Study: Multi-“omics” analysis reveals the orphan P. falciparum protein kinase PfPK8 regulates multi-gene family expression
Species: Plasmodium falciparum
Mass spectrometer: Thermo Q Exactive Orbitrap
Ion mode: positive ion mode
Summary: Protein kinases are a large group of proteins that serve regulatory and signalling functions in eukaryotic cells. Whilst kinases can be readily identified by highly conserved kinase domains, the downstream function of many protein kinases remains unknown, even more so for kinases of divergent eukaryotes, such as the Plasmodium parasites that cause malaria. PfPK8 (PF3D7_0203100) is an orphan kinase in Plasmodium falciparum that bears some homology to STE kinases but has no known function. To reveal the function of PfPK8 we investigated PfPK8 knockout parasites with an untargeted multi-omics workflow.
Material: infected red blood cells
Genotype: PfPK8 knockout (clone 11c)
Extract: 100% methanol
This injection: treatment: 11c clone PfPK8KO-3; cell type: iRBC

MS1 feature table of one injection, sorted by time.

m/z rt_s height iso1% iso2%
497.342 470 7.7e5 - -
456.246 470 6.7e5 - -
566.427 470 5.4e5 - -
223.108 470 5.0e5 - -
272.295 470 4.6e5 - -
91.054 470 4.2e5 - -
297.157 470 4.1e5 - -
211.144 470 2.7e5 - -
214.143 470 2.5e5 - -
339.251 471 9.5e5 31 -
465.345 471 6.1e5 - -
85.064 471 5.5e5 - -
470.322 471 4.8e5 - -
258.181 471 4.7e5 - -
347.249 471 4.4e5 - -
307.213 471 4.2e5 - -
962.571 471 4.1e5 - -
226.180 471 3.8e5 - -
161.081 471 2.2e5 - -
214.253 471 6.4e5 - -
348.757 471 5.5e5 - -
271.074 471 4.4e5 - -
325.358 471 4.1e5 - -
227.676 471 3.3e5 - -
817.707 472 6.6e5 - -
340.215 472 6.4e5 - -
669.438 472 6.4e5 68 -
735.572 472 5.0e5 - -
774.599 472 4.2e5 - -
256.639 472 3.4e5 - -
612.555 473 4.3e5 38 -
784.584 473 4.1e5 52 -
841.716 473 2.6e5 63 -
443.269 473 1.7e5 - -
747.572 474 5.9e5 48 -
419.212 474 2.4e5 - -
801.684 474 2.3e5 - -
636.556 474 1.7e5 - -
846.753 474 1.4e5 - -
147.076 475 6.8e5 - -
787.602 475 4.2e5 - -
299.081 475 3.3e5 - -
843.730 475 3.0e5 - -
759.573 475 2.6e5 - -
742.536 475 2.1e5 - -
156.175 475 1.6e5 - -
812.673 475 1.4e5 - -
489.270 475 1.4e5 - -
656.931 475 1.3e5 - -
90.409 475 1.3e5 - -
736.576 475 1.3e5 - -
204.087 475 1.1e5 - -
822.752 475 1.1e5 - -
135.101 475 1.1e5 - -
300.326 475 1.1e5 - -
719.541 476 3.6e5 - -
732.553 476 3.1e5 48 -
745.556 476 1.9e5 - -
899.788 476 1.7e5 - -
878.811 476 1.5e5 - -
163.042 476 1.4e5 - -
101.071 478 5.3e5 - -
782.568 478 2.6e5 - -
212.952 478 1.8e5 - -
792.637 478 1.6e5 - -
227.200 478 1.2e5 - -
749.584 478 1.1e5 - -
419.315 478 1.1e5 - -
900.800 479 2.7e5 - -
848.769 479 2.4e5 - -
311.143 479 1.7e5 - -
660.555 479 1.1e5 - -
642.601 479 1.1e5 - -
165.113 479 1.1e5 - -
144.982 480 9.5e5 - -
413.288 480 6.7e5 20 -
720.551 480 2.8e5 - -
870.753 480 1.3e5 - -
794.569 480 1.2e5 - -
233.915 480 1.2e5 - -
902.816 481 2.6e5 58 -
132.965 481 1.5e5 - -
634.540 481 1.3e5 - -
756.551 482 1.5e5 34 -
348.096 482 1.4e5 - -
129.102 482 1.1e5 - -
269.161 483 8.9e5 21 -
314.280 483 6.0e5 - -
166.050 483 5.2e5 - -
640.587 483 4.6e5 37 -
874.785 483 4.1e5 - -
638.572 483 4.1e5 38 -
169.086 483 3.7e5 - -
898.784 483 3.1e5 - -
232.154 483 2.9e5 - -
116.071 483 2.5e5 - -
810.598 483 2.5e5 - -
334.186 483 2.4e5 - -
896.769 483 2.1e5 - -
162.076 483 2.1e5 - -
